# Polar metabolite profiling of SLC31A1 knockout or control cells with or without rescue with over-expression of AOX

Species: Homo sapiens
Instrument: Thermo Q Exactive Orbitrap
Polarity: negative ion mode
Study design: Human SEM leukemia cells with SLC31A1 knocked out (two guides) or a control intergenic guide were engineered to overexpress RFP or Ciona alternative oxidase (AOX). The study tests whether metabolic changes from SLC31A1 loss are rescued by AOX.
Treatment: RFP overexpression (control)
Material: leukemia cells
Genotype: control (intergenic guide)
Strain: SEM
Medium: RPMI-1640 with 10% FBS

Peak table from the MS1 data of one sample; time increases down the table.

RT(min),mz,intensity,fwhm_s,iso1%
18.38,872.654,1.9e5,15,-
18.38,219.961,1.3e5,17,-
18.38,246.910,1.1e5,17,-
18.38,485.799,1.1e5,26,38
18.38,112.988,1.1e5,8,-
18.38,758.702,8.1e4,12,-
18.38,282.903,7.6e4,22,-
18.38,516.798,6.8e4,11,-
18.40,391.842,1.2e5,21,29
18.41,432.817,1.3e6,23,-
18.41,660.721,2.3e5,29,-
18.41,713.705,9.5e4,26,-
18.41,705.718,8.7e4,21,-
18.41,611.762,8.2e4,11,47
18.41,448.847,7.7e4,9,-
18.41,599.750,7.4e4,29,-
18.41,994.593,7.3e4,29,-
18.41,700.716,7.1e4,20,-
18.41,591.763,7.0e4,39,-
18.43,554.756,2.7e5,24,-
18.43,594.748,1.8e5,24,-
18.43,652.734,9.7e4,29,42
18.43,627.736,7.4e4,22,-
18.43,490.781,7.3e4,21,-
18.43,619.749,6.9e4,31,56
18.43,448.790,5.5e5,20,-
18.43,368.843,1.9e5,21,-
18.43,184.930,1.8e5,26,-
18.43,782.662,1.4e5,21,-
18.43,888.627,1.3e5,24,-
18.43,384.817,1.1e5,18,-
18.43,304.870,9.7e4,20,-
18.43,325.868,8.9e4,21,-
18.43,721.691,7.7e4,21,-
18.43,532.772,7.4e4,17,-
18.43,672.731,6.6e4,14,-
18.46,276.854,5.3e5,17,-
18.46,262.878,3.4e5,22,-
18.46,194.908,3.4e5,21,-
18.46,154.916,2.9e5,20,-
18.46,140.940,2.6e5,27,-
18.46,118.958,2.2e5,29,-
18.46,206.918,1.0e5,26,-
18.46,206.929,8.0e4,27,-
18.46,556.754,6.8e4,26,-
18.48,382.819,5.3e5,20,-
18.48,450.788,1.2e5,18,-
18.48,493.785,8.3e4,19,-
18.48,433.818,8.0e4,24,-
18.48,95.986,1.5e6,26,-
18.48,72.970,9.4e5,29,-
18.48,342.826,6.6e5,18,4
18.48,236.861,4.7e5,16,-
18.48,198.906,4.1e5,21,-
18.48,488.783,3.7e5,21,-
18.48,464.764,2.0e5,17,-
18.48,180.952,1.7e5,27,-
18.48,398.793,1.7e5,14,-
18.48,119.002,1.6e5,21,-
18.48,570.730,1.4e5,18,-
18.48,676.697,1.4e5,20,-
18.48,440.804,1.3e5,15,34
18.48,97.984,1.1e5,24,-
18.48,112.988,1.1e5,5,-
18.48,156.952,1.0e5,26,-
18.48,285.875,1.0e5,19,-
18.48,238.860,9.9e4,17,-
18.48,904.601,8.2e4,20,-
18.48,607.737,8.2e4,18,-
18.48,798.636,7.5e4,18,-
18.48,661.721,7.5e4,11,-
18.48,200.904,7.3e4,17,-
18.48,692.671,6.4e4,17,-
18.50,358.800,1.0e5,15,-
18.51,139.976,1.3e6,18,-
18.51,160.950,9.7e5,27,-
18.51,278.852,1.1e5,17,-
18.51,610.724,8.8e4,21,-
18.51,320.844,7.2e4,11,-
18.51,162.948,7.1e4,27,-
18.53,504.756,1.2e5,17,-
18.53,141.974,1.1e5,27,-
18.53,379.834,7.4e4,23,-
18.56,129.019,6.1e5,6,-
18.56,74.968,6.7e4,27,-
18.74,978.619,6.6e4,29,-
18.79,636.761,8.0e4,31,-
18.79,697.731,7.7e4,23,43
18.81,355.873,2.0e5,35,-
18.81,709.740,7.4e4,28,-
18.81,717.727,6.5e4,28,-
18.81,134.986,6.3e4,63,-
18.84,80.012,5.8e5,19,-
18.86,689.745,7.8e4,25,38
18.89,129.020,6.7e5,51,-
18.89,656.757,7.4e4,31,-
18.92,506.833,1.7e5,31,-
18.94,440.861,2.8e5,32,5
18.94,347.887,1.7e5,24,-
18.94,612.801,1.3e5,25,14
18.94,962.646,7.6e4,30,-
18.96,628.774,2.1e5,30,-
18.96,375.869,1.7e5,33,-
18.97,546.825,9.0e4,26,-
18.99,367.883,1.4e5,22,-
18.99,734.739,1.4e5,25,21
18.99,840.708,1.4e5,28,16
18.99,742.725,7.2e4,25,-
18.99,946.673,6.6e4,22,-
18.99,648.770,6.4e4,22,-
19.01,681.758,8.6e4,20,-
19.02,701.753,6.7e4,22,-
19.05,127.004,2.5e5,57,-
19.15,121.030,3.7e5,105,-
19.20,128.035,5.4e5,20,-
19.44,127.004,2.2e5,6,-
19.57,129.020,6.0e5,14,-
19.59,145.015,4.2e5,14,-
19.62,99.009,3.3e5,11,-
19.70,127.004,2.1e5,9,-
19.72,91.022,4.0e5,16,-
19.72,99.009,3.6e5,9,-
19.72,121.030,3.0e5,17,-
19.75,128.036,5.4e5,11,-
19.83,127.004,2.0e5,5,-
